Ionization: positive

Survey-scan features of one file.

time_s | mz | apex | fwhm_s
9 | 147.953 | 3.1e1 | 9
10 | 138.979 | 2.6e1 | 8
12 | 154.968 | 4.3e1 | 23
21 | 103.962 | 2.6e1 | 32
26 | 147.953 | 3.9e1 | 21
33 | 182.964 | 3.4e1 | 11
34 | 281.048 | 2.9e1 | 31
39 | 114.958 | 3.9e1 | 20
39 | 281.048 | 2.9e1 | 31
40 | 154.967 | 4.5e1 | 5
45 | 146.165 | 2.0e2 | 7
45 | 239.964 | 1.9e2 | 5
45 | 531.813 | 1.2e2 | 5
45 | 398.900 | 9.0e1 | 5
45 | 128.020 | 8.0e1 | 6
45 | 598.796 | 7.6e1 | 5
45 | 446.854 | 6.8e1 | 5
45 | 689.790 | 5.7e1 | 4
45 | 126.990 | 5.5e1 | 4
46 | 214.910 | 1.7e3 | 5
46 | 474.826 | 1.6e3 | 5
46 | 458.849 | 1.5e3 | 5
46 | 344.869 | 1.1e3 | 5
46 | 198.935 | 1.1e3 | 4
46 | 588.806 | 8.8e2 | 5
46 | 110.005 | 8.2e2 | 7
46 | 125.984 | 6.9e2 | 7
46 | 572.830 | 5.0e2 | 5
46 | 328.894 | 4.8e2 | 5
46 | 442.872 | 4.5e2 | 6
46 | 199.941 | 2.9e2 | 5
46 | 200.938 | 2.8e2 | 5
46 | 718.762 | 2.8e2 | 5
46 | 182.961 | 2.6e2 | 5
46 | 574.827 | 2.4e2 | 5
46 | 111.010 | 2.3e2 | 5
46 | 112.006 | 2.1e2 | 6
46 | 702.787 | 1.8e2 | 5
46 | 444.871 | 1.8e2 | 5
46 | 556.849 | 1.8e2 | 5
46 | 218.909 | 1.5e2 | 5
46 | 734.741 | 1.4e2 | 5
46 | 605.788 | 1.4e2 | 5
46 | 606.795 | 1.2e2 | 5
46 | 661.769 | 1.2e2 | 5
46 | 653.777 | 1.1e2 | 5
46 | 255.943 | 8.9e1 | 6
46 | 130.965 | 8.8e1 | 8
46 | 576.819 | 8.3e1 | 4
46 | 532.821 | 7.6e1 | 4
46 | 151.034 | 7.5e1 | 5
46 | 312.916 | 7.2e1 | 4
46 | 413.863 | 6.1e1 | 5
46 | 145.018 | 5.9e1 | 5
46 | 202.933 | 5.3e1 | 4
46 | 833.729 | 5.0e1 | 4
46 | 806.727 | 4.9e1 | 4
46 | 647.787 | 4.8e1 | 4
46 | 805.717 | 4.2e1 | 5
47 | 462.843 | 1.5e2 | 5
47 | 348.864 | 1.0e2 | 5
47 | 663.773 | 8.5e1 | 5
47 | 832.739 | 7.1e1 | 8
47 | 776.741 | 7.0e1 | 5
47 | 793.731 | 5.5e1 | 6
52 | 130.048 | 2.4e2 | 4
52 | 139.916 | 4.5e1 | 3
53 | 148.059 | 3.3e2 | 5
53 | 102.054 | 5.2e1 | 4
53 | 186.010 | 3.2e1 | 3
55 | 455.111 | 1.1e2 | 3
57 | 116.069 | 1.8e2 | 4
57 | 281.051 | 3.6e1 | 14
58 | 381.073 | 1.2e3 | 4
58 | 365.099 | 2.4e2 | 3
58 | 362.086 | 2.3e2 | 5
58 | 127.038 | 1.5e2 | 4
58 | 145.049 | 8.4e1 | 4
58 | 303.051 | 5.7e1 | 4
58 | 427.075 | 5.4e1 | 3
58 | 438.046 | 3.0e1 | 6
59 | 515.087 | 1.7e2 | 4
59 | 499.109 | 5.7e1 | 6
59 | 230.987 | 4.4e1 | 6
59 | 497.017 | 4.0e1 | 9
60 | 404.968 | 5.5e1 | 7
61 | 306.993 | 2.7e2 | 8
61 | 441.015 | 9.9e1 | 6
61 | 130.086 | 8.2e1 | 5
61 | 130.996 | 6.2e1 | 13
61 | 627.961 | 5.3e1 | 4
61 | 308.002 | 3.3e1 | 7
61 | 292.018 | 3.1e1 | 5
62 | 326.963 | 3.1e2 | 13
62 | 157.010 | 4.7e1 | 13
62 | 248.969 | 4.6e1 | 9
63 | 328.959 | 7.4e1 | 8
63 | 565.887 | 3.2e1 | 10
64 | 396.987 | 7.9e1 | 13
64 | 172.974 | 7.5e1 | 11
64 | 450.847 | 4.9e1 | 10
65 | 250.962 | 3.2e1 | 10
65 | 366.964 | 2.8e1 | 10
65 | 364.961 | 2.7e1 | 8
66 | 229.958 | 6.5e1 | 8
67 | 325.972 | 8.1e1 | 14
67 | 452.845 | 5.7e1 | 5
67 | 169.974 | 5.1e1 | 15
68 | 584.856 | 3.4e1 | 5
68 | 366.967 | 3.1e1 | 10
68 | 458.989 | 2.9e1 | 11
68 | 580.856 | 2.8e1 | 11
69 | 324.965 | 7.8e2 | 15
69 | 277.969 | 1.9e2 | 14
69 | 322.966 | 8.6e1 | 15
69 | 317.965 | 6.8e1 | 6
69 | 327.964 | 5.6e1 | 8
69 | 451.843 | 4.1e1 | 4
69 | 139.992 | 3.8e1 | 9
69 | 278.969 | 3.7e1 | 7
69 | 332.925 | 3.6e1 | 11
69 | 185.968 | 3.4e1 | 5
69 | 511.883 | 3.1e1 | 7
70 | 231.972 | 2.1e2 | 16
70 | 321.959 | 1.3e2 | 13
70 | 190.947 | 3.4e1 | 18
71 | 233.967 | 1.0e2 | 15
71 | 236.954 | 9.3e1 | 16
71 | 238.949 | 3.7e1 | 18
74 | 142.992 | 3.8e1 | 9
78 | 114.960 | 3.2e1 | 9
79 | 146.952 | 2.6e1 | 5
80 | 118.085 | 7.9e1 | 7
81 | 130.085 | 1.1e2 | 5
81 | 298.085 | 2.6e1 | 9
83 | 187.986 | 6.4e1 | 6
83 | 281.048 | 3.2e1 | 19
85 | 140.995 | 9.4e1 | 78
85 | 158.962 | 5.2e1 | 20
85 | 169.034 | 4.9e1 | 7
86 | 297.081 | 4.8e1 | 51
86 | 114.958 | 4.1e1 | 18
86 | 147.951 | 3.2e1 | 4
88 | 150.057 | 3.9e1 | 8
89 | 157.973 | 1.9e2 | 6
89 | 159.969 | 1.1e2 | 4
89 | 172.977 | 3.7e1 | 4
89 | 155.975 | 3.6e1 | 8
90 | 308.085 | 1.6e3 | 5
91 | 440.974 | 4.2e1 | 4
91 | 201.960 | 3.6e1 | 8
92 | 289.979 | 7.6e1 | 8
92 | 685.994 | 3.8e1 | 4
92 | 178.032 | 3.5e1 | 5
93 | 493.972 | 2.2e2 | 5
93 | 196.044 | 1.1e2 | 5
93 | 495.971 | 1.1e2 | 6
93 | 358.093 | 9.2e1 | 3
93 | 411.007 | 6.2e1 | 5
93 | 146.062 | 4.4e1 | 8
94 | 100.507 | 4.6e1 | 17
94 | 497.966 | 2.8e1 | 8
96 | 158.962 | 6.1e1 | 5
97 | 281.053 | 2.7e1 | 13
98 | 186.973 | 8.3e1 | 8
98 | 154.967 | 4.3e1 | 54
99 | 130.047 | 3.3e1 | 8
101 | 256.975 | 2.9e2 | 7
102 | 254.988 | 3.7e2 | 8
102 | 326.964 | 1.5e2 | 6
102 | 228.966 | 1.1e2 | 11
102 | 211.962 | 5.2e1 | 5
102 | 231.972 | 4.5e1 | 13
102 | 285.938 | 3.1e1 | 8
103 | 213.962 | 3.9e2 | 8
103 | 141.984 | 3.9e1 | 10
103 | 217.954 | 3.7e1 | 5
103 | 224.972 | 3.0e1 | 6
104 | 182.963 | 3.1e1 | 23
107 | 145.954 | 1.4e2 | 71
107 | 184.984 | 1.3e2 | 107
107 | 101.965 | 8.8e1 | 91
107 | 141.959 | 8.3e1 | 74
107 | 147.950 | 3.6e1 | 24
108 | 143.958 | 3.3e2 | 115
108 | 139.988 | 5.0e1 | 50
108 | 125.964 | 2.6e1 | 7
113 | 138.975 | 2.7e1 | 6
114 | 182.079 | 1.4e2 | 4
114 | 281.052 | 2.6e1 | 10
115 | 165.055 | 6.2e1 | 6
116 | 185.984 | 3.2e1 | 14
118 | 186.969 | 8.7e1 | 15
119 | 132.101 | 1.7e2 | 4
119 | 142.990 | 4.6e1 | 52
120 | 372.110 | 3.1e1 | 5
121 | 210.063 | 2.7e1 | 5
124 | 132.100 | 2.7e2 | 4
124 | 154.968 | 3.7e1 | 11
124 | 102.128 | 2.5e1 | 4
128 | 182.960 | 2.6e1 | 10
133 | 124.038 | 3.5e1 | 5
134 | 114.961 | 3.3e1 | 21
135 | 396.021 | 3.5e1 | 5
135 | 125.963 | 2.9e1 | 26
139 | 145.951 | 9.3e1 | 18
139 | 186.970 | 7.3e1 | 6
139 | 142.991 | 3.0e1 | 32
139 | 125.968 | 2.7e1 | 12
140 | 154.965 | 3.9e1 | 33
141 | 140.953 | 4.9e1 | 37
142 | 139.988 | 5.3e1 | 51
142 | 147.950 | 2.6e1 | 12
144 | 137.963 | 4.2e1 | 49
145 | 209.043 | 1.9e2 | 5
145 | 227.073 | 1.4e2 | 3
145 | 180.064 | 1.1e2 | 3
145 | 138.975 | 4.8e1 | 11
145 | 146.062 | 3.6e1 | 7
150 | 141.958 | 7.0e1 | 24
153 | 138.978 | 5.4e1 | 12
153 | 139.985 | 4.2e1 | 11
153 | 154.967 | 3.9e1 | 26
154 | 120.079 | 2.5e2 | 3
155 | 240.046 | 5.7e2 | 4
156 | 182.963 | 2.6e1 | 52
159 | 125.966 | 3.3e1 | 22
160 | 130.967 | 2.7e1 | 12
162 | 186.984 | 3.2e1 | 5
164 | 186.969 | 8.7e1 | 10
165 | 182.960 | 2.8e1 | 11
166 | 113.962 | 4.2e1 | 17
167 | 145.953 | 9.1e1 | 51
167 | 128.951 | 2.8e1 | 53
168 | 137.962 | 4.2e1 | 6
170 | 141.960 | 7.3e1 | 4
172 | 192.139 | 2.1e2 | 3
174 | 130.965 | 2.9e1 | 26
177 | 142.988 | 2.9e1 | 23
180 | 130.065 | 1.5e2 | 4
183 | 298.094 | 4.9e1 | 6
184 | 154.966 | 3.9e1 | 34
186 | 141.960 | 6.8e1 | 27
188 | 297.080 | 2.7e1 | 22
189 | 141.957 | 6.8e1 | 12
192 | 186.956 | 4.9e1 | 8
194 | 139.986 | 5.7e1 | 49
198 | 142.988 | 2.6e1 | 19
199 | 277.163 | 4.1e2 | 4
200 | 178.989 | 2.8e1 | 17
202 | 114.964 | 3.0e1 | 12
204 | 186.954 | 5.4e1 | 7
206 | 504.981 | 6.6e2 | 4
206 | 207.056 | 6.1e2 | 4
206 | 130.064 | 5.8e2 | 4
206 | 369.106 | 4.1e2 | 4
206 | 506.979 | 3.6e2 | 4
206 | 422.016 | 1.2e2 | 4
206 | 546.012 | 5.8e1 | 6
206 | 233.968 | 4.5e1 | 4
206 | 352.086 | 2.9e1 | 3
211 | 100.958 | 2.6e1 | 10
214 | 757.213 | 7.8e1 | 4
215 | 111.017 | 4.8e1 | 7
219 | 140.951 | 7.5e1 | 88
222 | 182.961 | 3.3e1 | 39
224 | 530.057 | 5.5e1 | 5
224 | 798.144 | 4.4e1 | 3
224 | 142.991 | 3.1e1 | 32
224 | 147.945 | 2.8e1 | 5
225 | 741.218 | 2.5e3 | 4
225 | 595.161 | 4.3e2 | 4
225 | 433.108 | 4.0e2 | 4
225 | 651.079 | 1.0e2 | 3
225 | 140.992 | 6.4e1 | 39
225 | 653.076 | 4.4e1 | 4
229 | 141.956 | 6.3e1 | 16
229 | 112.013 | 2.8e1 | 4
230 | 128.952 | 2.7e1 | 35
232 | 139.989 | 4.3e1 | 11
233 | 178.989 | 2.8e1 | 18
234 | 595.149 | 3.2e1 | 6
237 | 160.074 | 5.1e2 | 4
237 | 399.116 | 3.5e2 | 3
237 | 534.992 | 3.4e2 | 3
237 | 111.017 | 4.1e1 | 15
240 | 341.136 | 3.5e1 | 6
244 | 113.963 | 5.2e1 | 78
246 | 111.018 | 6.0e1 | 5
246 | 154.964 | 4.6e1 | 10
247 | 758.215 | 2.7e1 | 5
248 | 186.964 | 7.3e1 | 10
250 | 1343.346 | 5.9e1 | 4
253 | 193.047 | 4.7e2 | 4
253 | 338.997 | 7.1e1 | 5
256 | 235.175 | 1.2e3 | 5
257 | 595.158 | 2.8e3 | 4
257 | 433.108 | 2.4e2 | 6
257 | 697.083 | 1.3e2 | 4
258 | 162.052 | 4.1e1 | 5
260 | 101.966 | 6.3e1 | 7
260 | 142.988 | 2.9e1 | 7
262 | 741.216 | 1.1e2 | 4
262 | 182.964 | 2.7e1 | 17
264 | 207.141 | 3.1e1 | 6
265 | 111.017 | 4.7e1 | 20
266 | 184.984 | 7.8e1 | 58
268 | 140.991 | 6.9e1 | 6
269 | 128.953 | 2.6e1 | 22
275 | 100.959 | 2.7e1 | 32
278 | 579.164 | 4.3e3 | 4
278 | 433.107 | 1.3e3 | 3
278 | 530.054 | 2.9e2 | 4
278 | 676.114 | 2.4e2 | 5
278 | 681.089 | 1.1e2 | 6
278 | 633.089 | 4.6e1 | 5
278 | 108.962 | 2.6e1 | 64
279 | 186.955 | 4.8e1 | 7
279 | 129.053 | 2.7e1 | 5
282 | 184.983 | 7.7e1 | 12
282 | 147.941 | 2.9e1 | 16
284 | 125.965 | 4.2e1 | 90
284 | 142.992 | 3.1e1 | 10
288 | 186.963 | 6.3e1 | 9
288 | 111.017 | 5.8e1 | 6
288 | 182.963 | 3.2e1 | 15
289 | 281.048 | 3.0e1 | 14
291 | 142.988 | 2.7e1 | 14
295 | 1077.160 | 2.0e3 | 3
295 | 737.081 | 1.7e3 | 3
295 | 208.067 | 6.5e2 | 5
295 | 1075.156 | 5.6e2 | 3
295 | 341.080 | 4.4e2 | 4
295 | 735.077 | 3.6e2 | 5
295 | 698.189 | 2.5e2 | 7
295 | 1070.158 | 1.9e2 | 3
295 | 396.032 | 1.9e2 | 4
295 | 734.069 | 1.3e2 | 4
295 | 649.120 | 8.8e1 | 6
295 | 363.064 | 8.3e1 | 6
295 | 350.001 | 8.1e1 | 4
295 | 748.089 | 7.8e1 | 7
295 | 704.145 | 6.4e1 | 6
295 | 733.081 | 4.5e1 | 3
296 | 647.119 | 9.3e2 | 4
296 | 340.074 | 7.6e2 | 5
296 | 394.037 | 3.9e2 | 5
296 | 353.012 | 3.0e2 | 4
296 | 175.037 | 2.8e2 | 5
296 | 231.974 | 2.7e2 | 8
296 | 339.066 | 2.2e2 | 9
296 | 438.025 | 1.9e2 | 4
296 | 225.074 | 1.7e2 | 7
296 | 342.079 | 9.1e1 | 9
296 | 742.079 | 5.8e1 | 7
296 | 527.094 | 5.4e1 | 7
296 | 665.128 | 5.2e1 | 5
296 | 722.062 | 2.9e1 | 6
296 | 185.975 | 2.8e1 | 9
296 | 147.044 | 2.8e1 | 4
296 | 223.059 | 2.6e1 | 19
297 | 169.973 | 4.2e1 | 8
297 | 326.064 | 2.8e1 | 7
298 | 169.977 | 3.2e1 | 13
300 | 207.058 | 1.8e3 | 8
300 | 737.079 | 1.4e3 | 4
300 | 397.000 | 8.0e2 | 5
300 | 739.077 | 7.2e2 | 4
300 | 358.108 | 5.6e2 | 4
300 | 398.998 | 3.6e2 | 5
300 | 735.079 | 3.5e2 | 4
300 | 531.023 | 3.0e2 | 4
300 | 734.074 | 2.0e2 | 4
300 | 730.076 | 2.0e2 | 6
300 | 325.055 | 1.0e2 | 5
300 | 431.025 | 5.5e1 | 6
300 | 705.130 | 5.0e1 | 8
300 | 806.039 | 3.6e1 | 5
301 | 435.018 | 2.4e2 | 6
301 | 436.014 | 1.6e2 | 4
301 | 468.967 | 4.8e1 | 7
304 | 140.952 | 5.8e1 | 14
304 | 101.966 | 5.0e1 | 14
304 | 182.961 | 2.8e1 | 13
305 | 130.966 | 3.3e1 | 24
308 | 186.966 | 6.9e1 | 12
308 | 114.968 | 2.7e1 | 6
309 | 559.193 | 5.3e1 | 6
309 | 615.117 | 3.6e1 | 5
310 | 128.951 | 2.6e1 | 12
311 | 140.992 | 6.9e1 | 43
312 | 105.071 | 3.0e1 | 4
312 | 187.923 | 2.8e1 | 13
312 | 142.989 | 2.7e1 | 13
318 | 182.962 | 3.2e1 | 29
321 | 130.968 | 2.6e1 | 12
323 | 140.950 | 6.5e1 | 8
324 | 187.926 | 3.3e1 | 21
325 | 135.970 | 2.8e1 | 42
327 | 184.984 | 7.7e1 | 53
